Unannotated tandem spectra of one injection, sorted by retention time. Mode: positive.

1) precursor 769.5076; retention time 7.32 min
124.079 26
133.081 23
190.116 26
197.201 24
208.147 22
285.281 31
300.815 22
301.798 21
435.215 22
581.748 25
672.521 100
677.475 31
749.458 26
767.062 24

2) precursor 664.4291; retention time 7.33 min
133.086 59
161.117 38
177.111 38
231.140 45
265.028 40
277.174 39
285.224 39
337.098 39
407.330 38
445.342 38
567.448 50
584.345 41
584.469 100
585.482 53

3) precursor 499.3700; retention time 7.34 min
89.058 70
133.083 46
177.111 33
265.168 47
298.166 30
384.236 32
392.753 40
482.338 23
490.857 100
491.356 53
491.854 30
493.330 29
497.365 40
499.369 42

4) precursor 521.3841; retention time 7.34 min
89.059 54
133.086 93
144.071 42
177.113 78
221.139 38
414.756 55
415.258 62
430.240 38
467.326 38
512.868 100
513.371 53
515.861 59
516.934 46
521.378 52

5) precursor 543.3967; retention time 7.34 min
76.077 37
111.121 38
125.129 37
133.087 83
139.012 40
144.078 44
173.093 43
209.123 39
213.231 41
271.209 47
328.266 41
397.274 51
534.882 100
540.410 45

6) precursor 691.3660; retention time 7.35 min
229.077 13
243.176 12
281.253 14
287.161 12
335.947 12
358.236 14
383.212 13
387.180 13
397.262 13
422.061 14
493.347 14
589.442 13
688.418 13
691.368 100

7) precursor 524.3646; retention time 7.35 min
111.069 74
133.089 100
146.092 80
221.131 76
227.177 84
275.732 76
298.159 86
370.741 81
406.242 77
407.755 82
414.759 84
490.860 91
513.375 81
513.868 90

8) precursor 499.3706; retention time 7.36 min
89.058 47
133.086 48
177.110 38
243.161 25
274.182 24
276.145 25
384.226 59
477.171 26
482.340 29
490.854 100
491.360 25
493.329 28
497.360 36
499.374 65

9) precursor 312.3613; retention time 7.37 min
127.078 7
131.864 10
135.059 6
155.106 13
161.097 5
162.105 9
190.997 7
198.145 3
203.203 9
213.077 12
226.946 3
310.343 7
312.363 100

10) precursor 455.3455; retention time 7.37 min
89.058 62
133.091 52
135.061 55
151.093 55
177.109 58
221.137 64
231.058 58
340.210 59
377.277 40
446.829 100
447.327 68
447.792 45
447.820 42
449.316 45

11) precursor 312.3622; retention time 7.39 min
133.086 9
135.040 9
149.068 9
161.097 22
162.098 8
162.136 14
184.868 1
249.269 10
251.200 8
275.277 8
292.879 7
297.195 1
312.363 100

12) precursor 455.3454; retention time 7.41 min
89.062 100
166.091 33
175.100 33
177.112 41
182.194 31
187.124 39
199.126 38
241.268 35
340.207 47
351.205 31
374.283 32
446.826 78
447.336 40
449.314 56

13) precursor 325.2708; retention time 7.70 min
180.152 41
213.887 43
215.174 42
255.131 23
261.897 17
284.265 29
309.259 36
318.277 5
323.258 40
325.267 100

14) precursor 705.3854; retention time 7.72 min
162.166 10
166.091 8
188.101 9
239.092 17
284.117 9
410.667 10
438.356 9
539.732 8
585.434 15
601.437 9
609.753 12
633.423 9
669.645 8
705.383 100

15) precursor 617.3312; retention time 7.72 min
89.059 31
247.126 29
253.166 31
313.211 28
314.246 31
328.263 25
336.264 26
336.913 25
341.772 31
343.318 29
513.377 38
572.431 32
615.474 25
617.327 100

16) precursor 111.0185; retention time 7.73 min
97.009 33
98.517 33
99.512 100
99.533 33
100.010 37
100.505 37
101.208 26
101.488 27
102.454 6
108.516 44
109.514 34

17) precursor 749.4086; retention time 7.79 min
115.112 25
116.118 18
159.117 14
159.137 24
170.088 19
173.154 27
174.157 17
209.163 15
221.137 15
298.738 17
505.292 16
649.471 17
716.455 19
749.411 100

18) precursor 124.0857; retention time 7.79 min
107.070 33
124.089 100

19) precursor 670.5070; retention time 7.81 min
124.085 18
243.208 20
283.262 100
284.266 20
322.251 18
455.319 18
653.504 29
659.469 18
659.964 33
661.931 24
667.480 20
667.978 43
668.984 19
670.500 62

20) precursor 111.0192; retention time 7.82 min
99.510 60
108.428 30
108.519 100
108.621 27
109.019 52

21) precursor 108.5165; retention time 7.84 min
100.507 100
108.519 16

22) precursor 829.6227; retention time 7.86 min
86.870 22
115.111 96
117.091 25
173.152 100
231.199 41
309.279 26
310.285 40
473.349 25
500.242 22
645.417 23
735.532 23
794.367 21
829.614 23
829.632 22

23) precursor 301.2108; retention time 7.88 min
133.114 80
147.077 66
201.114 53
228.209 54
241.262 61
245.068 51
253.875 39
258.253 100
261.875 78
267.158 42
277.256 66
281.203 43
284.261 65
285.137 48

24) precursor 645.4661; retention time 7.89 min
83.049 30
113.136 36
133.086 100
134.162 31
163.145 32
165.162 30
178.122 30
245.137 36
333.194 33
341.784 38
625.477 40
637.006 32
642.512 95
645.467 53

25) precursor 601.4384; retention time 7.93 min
85.100 68
89.059 55
102.064 56
117.097 72
141.165 66
159.100 56
216.179 60
221.140 62
324.810 62
342.254 57
593.423 68
595.896 62
598.491 56
601.434 100

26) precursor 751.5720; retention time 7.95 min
87.040 28
101.093 27
115.110 53
117.089 43
173.156 100
175.129 71
189.152 33
231.194 33
233.175 43
235.192 44
298.749 35
327.761 26
356.777 27
751.569 97

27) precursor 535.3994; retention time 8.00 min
112.077 56
137.093 62
199.132 55
265.182 61
391.672 56
421.237 54
482.864 54
494.425 59
501.100 60
526.884 52
527.388 100
527.413 66
529.361 87
535.393 98

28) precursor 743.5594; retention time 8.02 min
81.027 28
115.112 100
117.091 63
173.156 81
176.138 28
212.176 33
227.198 31
233.175 61
289.098 32
319.253 33
327.753 29
333.067 39
347.282 28
358.774 29

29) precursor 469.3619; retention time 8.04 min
83.086 84
89.059 100
89.071 84
113.129 65
140.071 60
252.180 62
265.160 62
300.729 64
327.313 58
337.241 60
340.203 58
340.238 73
349.233 64
461.350 66

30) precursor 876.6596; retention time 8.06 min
89.057 46
113.060 19
117.089 18
118.088 16
133.085 32
141.163 19
175.097 19
177.111 44
221.136 20
225.266 21
233.078 18
485.278 19
551.447 18
876.661 100

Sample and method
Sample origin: Homo sapiens
Mass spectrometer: maXis
Time: week 9
Clinical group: healthy
Treatment: personal products resumed
Method: C18 positive ESI, maXis Q-TOF
Material: skin swab, Arm
Project: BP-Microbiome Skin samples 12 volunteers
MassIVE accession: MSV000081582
